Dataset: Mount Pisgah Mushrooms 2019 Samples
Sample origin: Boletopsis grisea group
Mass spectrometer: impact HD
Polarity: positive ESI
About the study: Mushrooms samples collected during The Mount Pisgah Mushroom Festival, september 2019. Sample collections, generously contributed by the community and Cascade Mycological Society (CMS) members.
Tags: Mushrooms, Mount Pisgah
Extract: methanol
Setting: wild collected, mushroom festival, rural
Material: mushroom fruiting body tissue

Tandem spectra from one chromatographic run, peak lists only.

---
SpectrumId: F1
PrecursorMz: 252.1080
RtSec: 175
peak_mz: [91.0248, 105.0428, 117.0311, 119.0470, 121.0028, 121.0394, 130.0403, 132.0566, 133.0599, 135.9913, 149.0010, 164.9974, 175.9897, 176.9980, 192.0828, 204.9954, 205.9985, 220.9916, 223.0072, 235.0075, 236.0106]
height: [31, 113, 65, 31, 257, 70, 59, 630, 46, 53, 182, 39, 42, 193, 236, 999, 113, 96, 113, 888, 120]

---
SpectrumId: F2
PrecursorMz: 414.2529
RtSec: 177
peak_mz: [70.0339, 84.0518, 86.0669, 90.0255, 98.0684, 116.0437, 126.0658, 129.0774, 144.0425, 157.1108, 158.0957, 159.0698, 159.0987, 161.0710, 183.1302, 185.0771, 185.1451, 229.1383, 230.1425, 258.1293, 284.1514, 309.0285, 326.0562, 397.0724]
height: [90, 30, 101, 43, 88, 31, 42, 47, 46, 35, 999, 34, 88, 91, 49, 34, 39, 471, 64, 38, 49, 31, 82, 36]

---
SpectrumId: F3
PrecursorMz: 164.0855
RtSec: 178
peak_mz: [77.0078, 79.0238, 95.0206, 103.0269, 105.0180, 105.0427, 106.0459]
height: [93, 133, 36, 232, 63, 999, 65]

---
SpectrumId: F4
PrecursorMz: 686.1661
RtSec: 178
peak_mz: [125.9994, 158.0962, 183.1291, 185.0788, 186.0831, 187.0762, 213.1067, 229.1376, 352.0731, 353.0577, 383.0670, 425.0820, 642.2067, 643.2130, 644.1860]
height: [44, 33, 31, 999, 160, 46, 32, 31, 38, 39, 54, 34, 217, 97, 34]

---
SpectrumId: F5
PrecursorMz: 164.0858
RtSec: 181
peak_mz: [77.0082, 79.0237, 95.0209, 103.0268, 105.0180, 105.0428, 106.0462]
height: [95, 155, 41, 269, 80, 999, 85]

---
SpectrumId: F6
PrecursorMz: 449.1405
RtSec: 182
peak_mz: [298.0709, 305.0337, 323.0460, 362.0586, 363.0618, 390.0906, 391.0939, 392.0978, 404.1076, 405.1092, 407.1179, 408.1207, 415.0873, 432.1135, 433.1184, 449.1404]
height: [37, 41, 30, 201, 45, 999, 255, 42, 152, 48, 107, 31, 39, 323, 83, 187]

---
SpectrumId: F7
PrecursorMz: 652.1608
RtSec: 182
peak_mz: [127.0079, 185.0790, 186.0854, 339.0411, 340.0469, 381.0537, 382.0573, 447.0604, 465.0711, 507.0834, 508.0861, 549.0952, 550.0980, 551.0964, 608.1699, 609.1728, 610.1718, 652.1608]
height: [210, 269, 90, 235, 92, 153, 40, 66, 62, 257, 77, 450, 147, 48, 999, 389, 111, 66]

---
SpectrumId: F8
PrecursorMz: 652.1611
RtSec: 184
peak_mz: [86.0675, 110.0451, 127.0078, 129.0786, 185.0792, 186.0859, 312.1815, 321.0321, 322.0364, 323.0433, 335.0454, 339.0408, 340.0495, 353.0580, 381.0535, 447.0602, 465.0702, 489.0728, 507.0829, 508.0863, 531.0849, 549.0962, 550.0985, 551.0935, 608.1701, 609.1733, 610.1733, 652.1606]
height: [59, 39, 214, 40, 375, 156, 52, 47, 67, 41, 69, 189, 53, 106, 131, 133, 41, 39, 274, 65, 41, 346, 136, 46, 999, 343, 114, 71]

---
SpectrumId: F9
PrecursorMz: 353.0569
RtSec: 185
peak_mz: [292.0252, 293.0323, 294.0387, 307.0487, 320.0215, 321.0285, 322.0370, 323.0405, 335.0456, 336.0505, 338.0327]
height: [75, 133, 49, 101, 120, 142, 999, 171, 150, 36, 125]

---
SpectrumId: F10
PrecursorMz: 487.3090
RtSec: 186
peak_mz: [86.0674, 158.0960, 159.0999, 271.1886, 299.1849, 321.0303, 339.0422, 403.0855, 431.0819, 473.0941]
height: [39, 999, 95, 102, 32, 44, 31, 54, 169, 47]

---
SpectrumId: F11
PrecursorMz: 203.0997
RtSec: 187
peak_mz: [115.0289, 117.0435, 143.0502, 144.0578, 145.0614, 155.0387]
height: [39, 110, 130, 999, 72, 55]

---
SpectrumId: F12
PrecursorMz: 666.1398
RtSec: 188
peak_mz: [86.0674, 110.0454, 116.0444, 120.0557, 127.0075, 129.0774, 185.0791, 186.0856, 213.1044, 353.0212, 354.0261, 395.0336, 396.0370, 438.1127, 439.1165, 461.0401, 479.0513, 488.0810, 521.0634, 522.0667, 563.0744, 564.0785, 565.0815, 605.1761, 622.1495, 623.1526, 624.1536, 666.1416]
height: [50, 38, 40, 37, 79, 47, 297, 122, 37, 192, 67, 359, 118, 59, 37, 62, 62, 34, 278, 72, 328, 117, 36, 35, 999, 390, 135, 88]

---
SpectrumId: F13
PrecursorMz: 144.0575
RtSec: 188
peak_mz: [77.0083, 89.0098, 90.0181, 91.0255, 92.0286, 102.0186, 103.0284, 115.0282, 116.0341, 117.0338, 118.0372, 127.0295, 128.0260, 129.0238, 142.0428, 144.0575]
height: [53, 47, 75, 278, 38, 36, 39, 874, 187, 451, 59, 113, 100, 66, 215, 999]

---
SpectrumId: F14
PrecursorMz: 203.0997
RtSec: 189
peak_mz: [115.0283, 117.0438, 143.0497, 144.0577, 145.0613, 155.0387]
height: [43, 107, 133, 999, 73, 46]

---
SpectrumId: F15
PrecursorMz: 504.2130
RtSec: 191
peak_mz: [127.0076, 152.9948, 158.0960, 185.0784, 186.0868, 187.0901, 229.1072, 257.1030, 275.1144, 285.0569, 286.1303, 319.0639, 353.1234, 364.0734, 369.1194, 371.1345, 372.1383, 373.1363, 376.0748, 383.1342, 401.1458, 402.1502, 403.1568, 412.1994, 460.2218, 461.2253, 462.2293, 504.2120]
height: [438, 36, 41, 148, 464, 75, 33, 38, 74, 43, 36, 43, 128, 70, 32, 783, 180, 50, 64, 52, 242, 60, 36, 34, 999, 321, 103, 86]

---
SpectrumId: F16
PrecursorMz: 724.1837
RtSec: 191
peak_mz: [127.0078, 185.0788, 186.0856, 227.0649, 307.0492, 321.0289, 325.0608, 326.0645, 351.0403, 368.0713, 379.0377, 411.0662, 449.0802, 459.0609, 487.0549, 519.0840, 520.0853, 547.0808, 561.0940, 579.1061, 580.1080, 589.0912, 621.1171, 622.1234, 680.1922, 681.1949, 682.1956, 724.1837]
height: [84, 343, 167, 41, 55, 44, 194, 38, 50, 33, 82, 49, 37, 54, 32, 137, 38, 57, 80, 152, 51, 49, 150, 73, 999, 452, 120, 81]

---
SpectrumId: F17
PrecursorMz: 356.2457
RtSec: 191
peak_mz: [70.0339, 86.0677, 105.0432, 120.0568, 137.0396, 146.0953, 152.0846, 183.1288, 185.0955, 196.0987, 198.0947, 210.0567, 215.0890, 243.1546, 244.1592, 255.1000, 278.0334, 281.0489, 296.0452, 306.0359, 310.0596, 311.0631, 312.0665, 313.0720, 322.0470, 323.0414, 324.0404, 354.1700]
height: [95, 190, 33, 47, 37, 72, 90, 56, 42, 33, 121, 40, 66, 315, 39, 35, 61, 57, 42, 49, 149, 304, 999, 82, 53, 58, 61, 49]

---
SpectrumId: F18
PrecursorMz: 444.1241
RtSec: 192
peak_mz: [215.0175, 261.0413, 279.0529, 280.0568, 289.0378, 290.0412, 307.0493, 308.0528, 325.0608, 326.0642, 367.0737, 409.0861]
height: [31, 68, 208, 38, 549, 125, 999, 218, 453, 92, 87, 33]

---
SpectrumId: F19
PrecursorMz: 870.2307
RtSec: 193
peak_mz: [307.0497, 308.0531, 325.0610, 326.0642, 327.0668, 367.0736, 385.0846, 409.0859, 410.0901, 427.0970, 444.1242, 449.0801]
height: [164, 32, 999, 198, 33, 76, 73, 118, 30, 58, 53, 110]

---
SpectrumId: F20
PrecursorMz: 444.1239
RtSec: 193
peak_mz: [215.0175, 261.0413, 279.0529, 280.0565, 289.0379, 290.0411, 307.0492, 308.0527, 325.0605, 326.0638, 367.0739, 409.0854]
height: [35, 83, 222, 46, 548, 125, 999, 210, 391, 78, 84, 32]

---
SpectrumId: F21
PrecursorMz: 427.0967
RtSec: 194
peak_mz: [215.0172, 261.0410, 279.0530, 280.0559, 289.0375, 290.0414, 307.0492, 308.0528, 309.0547, 325.0601, 326.0639, 367.0730]
height: [37, 152, 394, 81, 676, 140, 999, 212, 31, 180, 33, 116]

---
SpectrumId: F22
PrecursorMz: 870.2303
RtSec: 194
peak_mz: [289.0374, 307.0491, 325.0606, 326.0641, 367.0747, 385.0851, 409.0855, 427.0969, 444.1201, 449.0829]
height: [38, 183, 999, 184, 73, 55, 101, 42, 56, 90]

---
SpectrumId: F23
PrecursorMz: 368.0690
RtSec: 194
peak_mz: [72.0482, 120.0565, 121.0043, 128.0823, 196.1154, 215.1228, 247.1303, 280.0478, 281.0504, 282.0510, 308.0446, 309.0462, 326.0555, 327.0569, 338.0333, 351.0384, 354.0529, 368.0689]
height: [35, 48, 46, 37, 58, 35, 46, 999, 183, 39, 207, 54, 376, 54, 52, 31, 66, 108]

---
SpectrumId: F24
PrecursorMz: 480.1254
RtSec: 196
peak_mz: [114.0652, 192.0837, 281.0664, 309.0894, 322.0971, 332.0831, 334.0969, 349.0870, 350.0934, 351.0966, 360.0780, 361.0818, 364.1097, 368.0695, 374.0942, 375.1005, 378.0903, 379.0936, 391.0987, 392.1053, 393.1071, 402.0905, 403.0944, 404.1006, 420.1017, 421.1059, 422.1129, 480.1248]
height: [46, 38, 64, 99, 61, 106, 43, 49, 139, 42, 266, 66, 42, 57, 86, 46, 169, 37, 185, 260, 81, 999, 274, 77, 779, 199, 84, 332]

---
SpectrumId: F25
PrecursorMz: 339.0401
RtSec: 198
peak_mz: [121.0029, 209.0425, 237.0395, 265.0358, 277.0367, 293.0324, 294.0371, 295.0476, 305.0330, 321.0287, 322.0338, 323.0441, 339.0394]
height: [49, 41, 179, 136, 93, 680, 126, 97, 108, 999, 215, 213, 32]

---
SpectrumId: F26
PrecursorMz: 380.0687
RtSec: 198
peak_mz: [221.0431, 249.0402, 264.0527, 268.0466, 277.0365, 278.0396, 292.0489, 293.0414, 295.0481, 305.0331, 306.0377, 310.0597, 320.0445, 321.0492, 322.0380, 323.0443, 324.0486, 338.0561, 339.0594, 340.0491, 380.0689]
height: [46, 39, 35, 35, 368, 52, 166, 43, 157, 709, 92, 162, 457, 230, 50, 999, 101, 547, 98, 77, 240]

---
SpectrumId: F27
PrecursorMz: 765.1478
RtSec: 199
peak_mz: [305.0332, 306.0365, 323.0447, 324.0479, 339.0408, 340.0481, 341.0556, 342.0589, 380.0689, 381.0695, 383.0682]
height: [330, 64, 999, 201, 48, 295, 453, 86, 126, 37, 33]

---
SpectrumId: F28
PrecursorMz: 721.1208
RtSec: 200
peak_mz: [293.0330, 321.0291, 322.0327, 339.0403, 340.0439, 341.0457]
height: [55, 740, 159, 999, 235, 33]

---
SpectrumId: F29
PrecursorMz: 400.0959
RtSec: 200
peak_mz: [116.0444, 121.0015, 158.0966, 195.0366, 223.0907, 225.0488, 241.1024, 243.0609, 253.0471, 255.1184, 265.0349, 270.0717, 271.0604, 277.0395, 283.0456, 293.0339, 295.0499, 305.0345, 306.0361, 311.0431, 321.0281, 322.0330, 323.0443, 324.0480, 339.0385, 340.0523, 341.0562, 398.2257]
height: [144, 179, 156, 80, 90, 238, 184, 594, 154, 99, 99, 97, 270, 110, 107, 163, 152, 623, 83, 148, 614, 156, 999, 174, 156, 79, 94, 71]

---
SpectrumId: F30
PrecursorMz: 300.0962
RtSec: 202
peak_mz: [105.0426, 111.0184, 121.0036, 123.0056, 133.0768, 139.0158, 140.0181, 143.0649, 149.0009, 155.0446, 167.0134, 168.0153, 181.0294, 187.0563, 187.1047, 188.0582, 189.0627, 196.1156, 199.0405, 202.0162, 205.0665, 206.0712, 207.0742, 209.0266, 212.1293, 243.0613, 254.1772, 260.1111]
height: [178, 50, 46, 50, 49, 999, 61, 42, 203, 38, 989, 108, 206, 103, 46, 143, 133, 44, 140, 48, 66, 87, 132, 325, 41, 104, 61, 47]

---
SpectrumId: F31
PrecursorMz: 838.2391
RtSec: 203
peak_mz: [291.0536, 309.0651, 310.0684, 351.0777, 369.0890, 411.1011, 428.1288, 433.0843]
height: [150, 999, 199, 38, 81, 60, 47, 82]

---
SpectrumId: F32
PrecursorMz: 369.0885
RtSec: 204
peak_mz: [121.0036, 207.0631, 215.0171, 229.0909, 245.0468, 246.0974, 247.1010, 247.1303, 258.1352, 263.0574, 264.0604, 273.0428, 274.0485, 274.0932, 281.0338, 290.0460, 291.0535, 292.0569, 309.0280, 309.0650, 313.0606, 325.0245, 352.0129, 353.0190, 367.0369]
height: [30, 31, 36, 32, 36, 67, 46, 51, 38, 999, 185, 52, 108, 53, 40, 54, 943, 144, 102, 47, 34, 46, 586, 133, 255]

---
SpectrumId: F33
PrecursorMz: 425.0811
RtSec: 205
peak_mz: [277.0370, 278.0406, 295.0486, 305.0334, 306.0373, 307.0405, 323.0447, 324.0481]
height: [363, 77, 81, 999, 229, 32, 933, 191]

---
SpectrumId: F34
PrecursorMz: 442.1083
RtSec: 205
peak_mz: [277.0374, 305.0337, 306.0373, 323.0448, 324.0482, 325.0510, 365.0580]
height: [131, 557, 125, 999, 202, 33, 31]

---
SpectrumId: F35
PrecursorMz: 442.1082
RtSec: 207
peak_mz: [277.0372, 295.0483, 305.0334, 306.0373, 323.0449, 324.0483]
height: [121, 32, 526, 120, 999, 203]

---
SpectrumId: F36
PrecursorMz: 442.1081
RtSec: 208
peak_mz: [277.0370, 295.0491, 305.0334, 306.0373, 323.0448, 324.0484]
height: [134, 37, 553, 128, 999, 200]

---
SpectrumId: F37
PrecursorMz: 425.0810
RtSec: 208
peak_mz: [277.0373, 278.0403, 295.0488, 305.0334, 306.0372, 307.0409, 323.0447, 324.0484]
height: [363, 74, 84, 999, 233, 32, 965, 185]

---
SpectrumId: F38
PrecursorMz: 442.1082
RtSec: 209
peak_mz: [277.0365, 295.0483, 305.0335, 306.0368, 323.0448, 324.0484]
height: [139, 36, 575, 134, 999, 198]

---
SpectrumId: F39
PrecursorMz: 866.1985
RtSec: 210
peak_mz: [323.0450, 324.0487, 325.0517, 363.0887, 365.0590, 383.0687, 384.0728, 425.0820, 442.1083, 447.0652]
height: [999, 218, 42, 38, 105, 247, 57, 73, 67, 96]

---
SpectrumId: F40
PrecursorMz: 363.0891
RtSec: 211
peak_mz: [248.0559, 252.0517, 266.0679, 270.0506, 276.0531, 277.0539, 294.0646, 295.0676, 303.0652, 304.0496, 305.0538, 306.0454, 308.2099, 317.0833, 318.0690, 320.0695, 321.0549, 322.0609, 323.0634, 336.0780, 345.0795, 346.0848, 348.0654, 349.0692, 363.0894]
height: [37, 35, 17, 47, 286, 49, 135, 25, 14, 379, 169, 39, 11, 16, 13, 18, 45, 160, 33, 27, 26, 13, 127, 27, 999]

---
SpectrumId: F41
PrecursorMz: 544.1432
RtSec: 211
peak_mz: [305.0335, 306.0374, 323.0452, 324.0484, 341.0565, 342.0600, 343.0626, 365.0569, 383.0692, 384.0727, 425.0816, 426.0845, 443.0928, 467.0939]
height: [296, 63, 682, 142, 999, 210, 30, 30, 147, 37, 143, 36, 82, 84]

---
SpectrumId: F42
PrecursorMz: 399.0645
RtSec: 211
peak_mz: [121.0032, 122.0066, 137.0364, 165.0339, 204.9957, 235.0084, 236.0130, 253.0347, 281.0323, 309.0284, 310.0322, 313.0600, 314.0643, 321.0280, 322.0352, 323.0408, 324.0429, 336.0490, 337.0513, 339.0388, 343.0711]
height: [775, 48, 77, 64, 58, 487, 52, 68, 142, 999, 146, 931, 114, 36, 72, 196, 86, 41, 33, 32, 51]

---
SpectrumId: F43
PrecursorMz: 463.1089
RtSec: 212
peak_mz: [362.0579, 363.0618, 376.0742, 404.0700, 405.0737, 406.0750, 418.0872, 446.0819, 447.0847, 463.1076]
height: [601, 141, 89, 999, 255, 39, 69, 545, 138, 60]

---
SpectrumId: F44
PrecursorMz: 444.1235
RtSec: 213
peak_mz: [277.0370, 305.0333, 306.0372, 307.0482, 321.0293, 322.0369, 323.0438, 324.0475, 325.0548, 335.0456, 336.0492, 338.0330, 353.0567, 354.0602, 355.0628]
height: [47, 261, 55, 60, 154, 786, 802, 142, 34, 386, 99, 99, 999, 222, 37]

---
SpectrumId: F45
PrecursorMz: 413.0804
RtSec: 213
peak_mz: [121.0031, 237.0392, 255.0515, 263.0591, 265.0373, 266.0398, 280.0237, 281.0317, 283.0473, 284.0523, 291.0526, 293.0314, 297.0275, 308.0197, 309.0291, 310.0350, 311.0440, 312.0470, 321.0287, 324.0529, 325.0284, 325.0580, 340.0485, 341.0528, 353.0561, 355.0722, 368.0462, 383.0684]
height: [470, 155, 120, 81, 374, 89, 66, 136, 468, 85, 181, 146, 107, 80, 266, 86, 624, 147, 73, 101, 98, 139, 999, 110, 213, 190, 78, 270]

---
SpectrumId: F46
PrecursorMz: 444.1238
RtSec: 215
peak_mz: [305.0335, 307.0492, 321.0294, 322.0366, 323.0414, 324.0448, 335.0454, 336.0493, 338.0327, 339.0386, 353.0567, 354.0604, 355.0628]
height: [33, 61, 202, 880, 234, 34, 435, 107, 118, 36, 999, 219, 39]

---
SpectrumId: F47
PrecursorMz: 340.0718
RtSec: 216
peak_mz: [120.0190, 237.0392, 265.0365, 293.0321, 294.0369, 321.0291, 322.0331, 325.0479, 326.0511, 340.0720]
height: [54, 41, 34, 141, 36, 163, 44, 999, 160, 199]

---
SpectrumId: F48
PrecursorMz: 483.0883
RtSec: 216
peak_mz: [293.0327, 321.0291, 322.0325, 323.0375, 339.0406, 340.0438, 348.0650, 349.0710, 381.0532, 382.0565, 423.0652, 463.1459, 464.1491]
height: [124, 895, 201, 30, 999, 194, 83, 40, 190, 46, 90, 311, 80]

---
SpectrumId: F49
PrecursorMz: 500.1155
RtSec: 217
peak_mz: [293.0329, 321.0291, 322.0328, 339.0404, 340.0438, 341.0464, 381.0532, 423.0649]
height: [36, 485, 99, 999, 208, 30, 60, 49]

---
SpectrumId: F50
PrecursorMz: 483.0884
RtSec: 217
peak_mz: [293.0327, 321.0292, 322.0327, 323.0439, 339.0406, 340.0441, 348.0657, 349.0713, 350.0721, 351.0391, 375.0894, 381.0531, 382.0548, 417.1023, 418.1046, 423.0647, 463.1458, 464.1485, 465.1526, 481.1544]
height: [136, 919, 180, 72, 999, 175, 276, 151, 30, 31, 107, 174, 47, 417, 106, 88, 945, 243, 53, 64]

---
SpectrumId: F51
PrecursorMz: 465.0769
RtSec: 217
peak_mz: [120.0547, 136.0379, 215.0143, 291.0532, 295.0495, 296.0508, 299.0801, 309.0640, 321.0288, 323.0449, 334.0512, 335.0553, 338.0553, 362.0570, 363.0598, 376.0771, 381.0532, 403.0837, 404.0712, 404.0986, 405.0742, 421.1307, 422.0808, 423.0709, 446.0803, 449.1298, 450.1331, 463.1442]
height: [41, 55, 41, 149, 120, 44, 52, 177, 49, 58, 70, 222, 106, 789, 160, 96, 167, 107, 466, 245, 102, 45, 176, 106, 101, 999, 189, 53]
